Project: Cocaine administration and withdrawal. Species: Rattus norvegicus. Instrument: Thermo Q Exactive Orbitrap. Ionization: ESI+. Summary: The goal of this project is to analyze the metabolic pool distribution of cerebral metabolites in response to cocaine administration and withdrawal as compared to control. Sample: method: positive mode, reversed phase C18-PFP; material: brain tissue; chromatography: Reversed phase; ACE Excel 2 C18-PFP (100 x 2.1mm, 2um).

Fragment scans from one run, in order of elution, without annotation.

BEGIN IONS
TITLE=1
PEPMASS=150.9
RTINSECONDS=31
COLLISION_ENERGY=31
93.2 36
107.2 217
109.2 152
122.3 28
123.2 164
126.9 26
131.3 24
132.1 202
133.0 999
END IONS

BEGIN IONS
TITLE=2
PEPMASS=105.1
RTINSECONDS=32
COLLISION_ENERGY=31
87.1 999
END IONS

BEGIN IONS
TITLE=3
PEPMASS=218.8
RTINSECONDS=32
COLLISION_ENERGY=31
200.9 999
218.8 54
END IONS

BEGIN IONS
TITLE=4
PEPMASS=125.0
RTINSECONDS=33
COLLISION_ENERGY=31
81.1 48
84.3 31
85.2 100
97.1 80
98.2 39
103.1 57
106.1 77
107.1 33
115.2 999
END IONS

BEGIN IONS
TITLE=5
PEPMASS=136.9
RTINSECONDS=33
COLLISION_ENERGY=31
81.2 148
90.0 29
91.1 54
93.0 97
94.1 41
95.1 146
108.1 202
109.2 95
115.8 29
117.9 999
119.0 370
128.4 54
137.0 23
END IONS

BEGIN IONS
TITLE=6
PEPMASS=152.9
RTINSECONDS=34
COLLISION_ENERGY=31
84.2 43
89.2 28
93.2 80
95.1 96
96.1 21
97.1 28
107.2 147
108.1 153
109.1 283
110.2 63
111.1 56
121.1 112
123.2 21
124.1 131
125.2 118
129.2 56
130.2 23
133.2 47
134.2 276
135.1 999
136.1 159
143.6 832
144.3 77
END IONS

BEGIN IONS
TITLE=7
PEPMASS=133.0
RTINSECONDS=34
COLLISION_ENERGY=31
101.0 35
115.1 999
116.2 29
END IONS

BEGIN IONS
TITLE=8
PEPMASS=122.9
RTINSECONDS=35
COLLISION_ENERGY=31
57.1 132
60.9 42
67.2 89
77.2 88
78.1 26
79.1 223
81.2 999
82.4 37
93.0 62
94.4 235
95.1 418
96.5 24
99.8 79
103.1 59
104.2 135
105.1 90
112.1 90
122.9 371
END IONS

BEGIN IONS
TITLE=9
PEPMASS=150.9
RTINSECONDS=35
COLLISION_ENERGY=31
87.2 20
90.2 27
91.2 48
93.2 53
95.2 46
96.2 55
100.1 25
103.2 25
104.2 55
105.2 94
106.0 114
107.1 395
108.1 68
109.2 314
114.4 21
118.0 22
121.1 34
122.2 230
123.1 806
124.2 20
127.1 457
130.3 38
131.9 773
133.0 999
134.2 133
151.0 64
END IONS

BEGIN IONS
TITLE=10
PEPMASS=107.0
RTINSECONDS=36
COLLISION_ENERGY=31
60.1 29
79.1 84
88.2 193
89.1 999
103.1 26
107.0 216
END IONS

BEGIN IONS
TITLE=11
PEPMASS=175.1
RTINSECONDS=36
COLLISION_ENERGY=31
60.1 522
70.1 65
112.2 60
114.2 28
116.1 633
130.2 413
140.0 35
157.1 881
158.1 999
159.2 21
END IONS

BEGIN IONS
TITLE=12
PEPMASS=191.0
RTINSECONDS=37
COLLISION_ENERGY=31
122.9 999
END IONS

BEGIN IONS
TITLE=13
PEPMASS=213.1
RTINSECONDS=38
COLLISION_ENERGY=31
195.1 148
196.1 999
END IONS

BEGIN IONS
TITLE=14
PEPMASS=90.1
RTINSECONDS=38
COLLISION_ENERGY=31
72.1 999
END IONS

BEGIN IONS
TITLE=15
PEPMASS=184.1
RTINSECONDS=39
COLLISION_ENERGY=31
60.2 128
86.1 999
87.2 51
125.1 235
166.2 32
END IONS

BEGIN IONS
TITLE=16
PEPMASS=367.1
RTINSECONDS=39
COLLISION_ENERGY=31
104.1 892
184.1 999
198.1 242
308.0 23
END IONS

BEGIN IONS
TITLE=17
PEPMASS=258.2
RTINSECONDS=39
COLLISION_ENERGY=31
104.1 999
END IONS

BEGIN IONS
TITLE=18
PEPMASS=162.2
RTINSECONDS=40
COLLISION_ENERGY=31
60.1 889
85.1 57
102.1 229
103.1 999
104.1 31
END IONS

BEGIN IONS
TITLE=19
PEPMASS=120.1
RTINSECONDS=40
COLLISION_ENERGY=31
74.1 900
102.1 999
END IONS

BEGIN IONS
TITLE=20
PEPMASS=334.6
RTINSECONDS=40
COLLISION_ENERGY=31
99.1 59
155.1 33
163.1 53
173.1 182
243.1 47
261.0 999
END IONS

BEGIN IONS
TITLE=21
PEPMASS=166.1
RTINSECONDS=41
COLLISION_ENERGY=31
56.2 68
74.1 365
75.1 999
102.2 60
120.0 32
131.0 79
147.9 80
149.1 804
END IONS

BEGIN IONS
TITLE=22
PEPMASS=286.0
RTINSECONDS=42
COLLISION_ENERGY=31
268.0 999
END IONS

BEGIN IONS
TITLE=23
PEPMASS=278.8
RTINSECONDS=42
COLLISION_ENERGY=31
205.0 31
221.3 103
225.0 52
226.1 26
243.1 505
244.2 32
261.0 999
END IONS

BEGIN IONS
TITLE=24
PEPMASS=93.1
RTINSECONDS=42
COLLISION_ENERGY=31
57.1 69
75.2 999
END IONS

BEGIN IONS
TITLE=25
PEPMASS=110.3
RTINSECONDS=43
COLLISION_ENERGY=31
67.1 30
81.1 25
82.0 78
83.1 21
93.1 999
101.2 100
END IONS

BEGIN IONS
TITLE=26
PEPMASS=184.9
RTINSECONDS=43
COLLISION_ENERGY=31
75.1 32
86.1 21
93.2 999
END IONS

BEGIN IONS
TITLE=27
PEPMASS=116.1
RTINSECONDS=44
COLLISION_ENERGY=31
70.1 999
END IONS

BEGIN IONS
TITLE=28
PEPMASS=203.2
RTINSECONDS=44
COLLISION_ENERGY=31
70.1 52
88.2 355
116.1 601
117.2 24
133.1 45
158.2 999
159.1 81
172.2 48
185.1 39
186.2 23
END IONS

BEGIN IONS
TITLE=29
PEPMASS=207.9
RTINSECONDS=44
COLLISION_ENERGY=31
88.1 157
104.1 83
105.1 178
109.0 89
110.2 76
123.2 98
131.1 91
133.1 630
134.2 77
136.2 107
145.0 116
146.9 144
149.3 93
151.1 236
159.0 81
162.1 498
163.2 161
164.2 696
166.2 76
171.3 100
176.1 83
179.1 373
180.2 358
181.1 76
189.1 999
190.1 764
191.2 137
198.1 287
END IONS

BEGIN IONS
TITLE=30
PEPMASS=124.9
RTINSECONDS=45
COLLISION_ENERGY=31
57.3 61
58.5 85
67.5 39
68.3 128
78.0 33
79.2 176
80.1 64
81.1 466
82.0 528
83.1 181
84.2 25
89.1 59
94.1 63
95.1 146
96.4 266
97.2 999
106.0 702
107.1 890
108.0 85
109.1 247
125.2 185
END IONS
